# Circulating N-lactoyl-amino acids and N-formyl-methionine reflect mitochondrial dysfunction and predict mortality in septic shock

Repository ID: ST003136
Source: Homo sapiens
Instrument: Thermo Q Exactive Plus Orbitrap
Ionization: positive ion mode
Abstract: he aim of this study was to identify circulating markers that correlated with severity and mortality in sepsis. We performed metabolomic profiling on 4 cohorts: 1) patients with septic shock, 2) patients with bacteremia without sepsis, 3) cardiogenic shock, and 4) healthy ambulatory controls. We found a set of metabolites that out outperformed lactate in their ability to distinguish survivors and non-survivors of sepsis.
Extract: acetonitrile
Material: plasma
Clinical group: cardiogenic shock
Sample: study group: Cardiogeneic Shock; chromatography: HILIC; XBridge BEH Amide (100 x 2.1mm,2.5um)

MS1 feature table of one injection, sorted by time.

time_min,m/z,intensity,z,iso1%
4.10,913.880,2.6e5,3,86
4.10,679.919,2.6e5,-,-
4.10,591.866,2.5e5,-,-
4.10,734.446,2.4e5,-,-
4.10,613.625,2.4e5,1,42
4.10,518.317,2.2e5,-,-
4.10,772.459,2.2e5,-,-
4.10,899.204,2.2e5,3,127
4.10,117.057,2.0e5,-,-
4.10,323.197,2.0e5,-,-
4.10,658.409,2.0e5,-,-
4.10,675.323,1.9e5,-,-
4.10,900.883,1.8e5,-,-
4.10,470.228,1.7e5,-,-
4.10,136.022,1.7e5,-,-
4.10,74.024,1.6e5,-,-
4.10,772.793,1.2e5,-,-
4.12,754.441,1.7e6,1,34
4.12,355.712,1.6e6,2,29
4.12,107.049,1.4e6,-,-
4.12,494.288,1.2e6,2,53
4.12,167.084,1.1e6,-,-
4.12,91.054,9.3e5,-,-
4.12,798.465,7.9e5,-,-
4.12,207.113,6.9e5,-,-
4.12,377.725,6.8e5,2,46
4.12,838.463,6.3e5,1,31
4.12,121.078,4.1e5,-,-
4.12,77.038,3.0e5,-,-
4.12,884.530,2.5e5,3,146
4.12,617.330,2.0e5,-,-
4.12,701.678,2.0e5,-,-
4.12,303.170,2.0e5,-,-
4.12,148.076,2.0e5,-,-
4.12,337.142,1.8e5,-,-
4.12,831.159,1.5e5,3,102
4.12,560.327,1.5e5,-,-
4.12,436.122,1.5e5,-,-
4.12,478.197,1.3e5,-,-
4.12,733.945,1.3e5,-,-
4.12,314.149,9.9e4,-,-
4.12,200.139,9.1e4,-,-
4.14,94.065,1.7e6,-,-
4.14,210.050,1.5e6,-,-
4.14,794.437,1.3e6,1,33
4.14,136.076,1.3e6,-,-
4.14,175.079,1.2e6,-,-
4.14,333.699,1.2e6,2,34
4.14,253.056,1.1e6,-,-
4.14,247.048,1.1e6,-,-
4.14,190.086,7.4e5,-,-
4.14,375.709,6.7e5,2,52
4.14,627.318,5.9e5,1,24
4.14,74.042,4.5e5,-,-
4.14,198.062,3.9e5,-,-
4.14,723.190,3.4e5,-,-
4.14,163.086,3.3e5,-,-
4.14,700.925,3.2e5,2,69
4.14,397.723,3.0e5,-,-
4.14,643.293,2.6e5,-,-
4.14,93.070,2.5e5,-,-
4.14,275.124,2.1e5,-,-
4.14,144.102,1.8e5,-,-
4.14,669.163,1.7e5,-,-
4.14,860.510,1.7e5,-,-
4.14,846.167,1.6e5,-,-
4.14,321.181,1.6e5,-,-
4.14,371.123,1.5e5,-,-
4.14,690.671,1.4e5,2,129
4.14,928.555,1.1e5,3,126
4.16,281.113,1.3e6,-,-
4.16,303.095,1.2e6,-,-
4.16,646.416,1.0e6,1,40
4.16,220.064,8.7e5,-,-
4.16,340.196,8.4e5,2,39
4.16,353.696,8.1e5,2,39
4.16,583.293,7.8e5,-,-
4.16,242.046,6.3e5,-,-
4.16,130.050,4.8e5,-,-
4.16,477.213,4.4e5,1,38
4.16,555.241,4.4e5,-,-
4.16,667.314,3.6e5,-,-
4.16,599.267,3.4e5,-,-
4.16,711.340,3.3e5,-,-
4.16,319.069,2.4e5,-,-
4.16,228.027,2.4e5,-,-
4.16,297.106,1.8e5,-,-
4.16,291.031,1.0e5,-,-
4.17,495.241,1.6e6,1,25
4.17,539.267,1.2e6,1,26
4.17,511.215,5.6e5,-,-
4.17,651.371,5.4e5,1,32
4.17,623.288,4.9e5,-,-
4.17,296.149,4.5e5,-,-
4.17,85.028,3.5e5,-,-
4.17,701.176,2.8e5,-,-
4.17,673.353,2.5e5,-,-
4.17,794.469,2.5e5,-,-
4.17,712.182,2.3e5,-,-
4.17,615.314,1.9e5,-,-
4.17,261.094,1.6e5,-,-
4.17,712.431,1.6e5,2,85
4.19,451.215,1.8e6,1,23
4.19,173.092,8.1e5,-,-
4.19,467.189,4.4e5,-,-
4.19,256.118,4.1e5,-,-
4.19,451.136,3.1e5,-,-
4.19,380.256,1.9e5,-,-
4.19,429.233,1.9e5,-,-
4.19,745.201,1.7e5,-,-
4.19,722.938,1.6e5,-,-
4.19,159.076,1.6e5,-,-
4.19,845.834,1.1e5,-,-
4.21,591.317,7.4e5,1,38
4.21,74.071,6.2e5,-,-
4.21,579.262,6.1e5,1,25
4.21,133.099,5.7e5,-,-
4.21,385.207,5.1e5,-,-
4.21,326.146,4.0e5,-,-
4.21,390.121,3.7e5,-,-
4.21,284.064,2.8e5,-,-
4.21,344.194,2.7e5,-,-
4.21,223.021,2.2e5,-,-
4.21,659.329,2.1e5,-,-
4.21,657.312,1.8e5,-,-
4.21,214.144,1.8e5,-,-
4.21,643.333,1.8e5,-,-
4.21,80.948,1.4e5,-,-
4.21,103.039,1.4e5,-,-
4.21,738.192,9.8e4,-,-
4.23,183.074,9.3e5,-,-
4.23,423.162,6.8e5,-,-
4.23,535.236,6.6e5,-,-
4.23,304.212,6.4e5,-,-
4.23,173.129,4.8e5,-,-
4.23,305.165,1.6e5,-,-
4.25,341.180,8.4e5,-,-
4.25,379.136,5.8e5,-,-
4.25,340.102,2.7e5,-,-
4.25,217.068,1.6e5,-,-
4.27,486.254,1.8e6,1,26
4.27,257.074,1.4e6,-,-
4.27,176.066,1.3e6,-,-
4.27,491.210,7.0e5,-,-
4.27,146.118,5.9e5,-,-
4.27,273.048,5.6e5,-,-
4.27,137.068,3.3e5,-,-
4.27,191.081,3.1e5,-,-
4.27,131.277,2.5e5,-,-
4.27,716.434,2.4e5,-,-
4.27,737.941,2.3e5,-,-
4.27,889.858,1.7e5,-,-
4.27,748.445,1.4e5,2,120
4.27,875.184,1.3e5,-,-
4.27,88.039,1.1e5,-,-
4.27,366.187,1.1e5,-,-
4.29,170.058,5.0e5,-,-
4.29,86.099,4.9e5,-,-
4.29,263.197,3.2e5,-,-
4.29,759.452,2.9e5,-,-
4.29,781.969,2.9e5,-,-
4.29,72.081,2.6e5,-,-
4.29,187.058,2.2e5,-,-
4.29,792.473,2.1e5,-,-
4.29,726.433,2.1e5,2,103
4.29,716.684,2.1e5,-,-
4.29,978.919,2.0e5,-,-
4.29,86.101,2.0e5,-,-
4.29,770.961,1.8e5,-,-
4.29,737.690,1.7e5,-,-
4.29,705.427,1.6e5,-,-
4.29,890.533,1.4e5,-,-
4.29,727.186,1.2e5,-,-
4.29,286.114,9.4e4,-,-
4.31,196.060,1.6e6,-,-
4.31,121.029,1.1e6,-,-
4.31,283.032,5.8e5,-,-
4.31,289.040,4.9e5,-,-
4.31,442.228,4.9e5,-,-
4.31,230.139,3.9e5,-,-
4.31,447.183,2.5e5,-,-
4.31,738.698,2.2e5,2,51
4.31,489.207,2.2e5,-,-
4.31,176.139,2.0e5,-,-
4.31,905.206,1.9e5,3,83
4.31,963.907,1.6e5,3,156
4.31,224.100,1.4e5,-,-
4.31,876.191,1.3e5,-,-
4.31,124.039,1.1e5,-,-
4.31,101.071,1.0e5,-,-
4.33,115.087,1.1e6,-,-
4.33,245.077,8.0e5,-,-
4.33,311.181,7.7e5,-,-
4.33,132.052,6.6e5,-,-
4.33,291.084,5.8e5,-,-
4.33,132.113,5.5e5,-,-
4.33,793.731,3.6e5,2,66
4.33,771.466,3.6e5,2,67
4.33,760.712,3.5e5,-,-
4.33,771.717,3.0e5,2,81
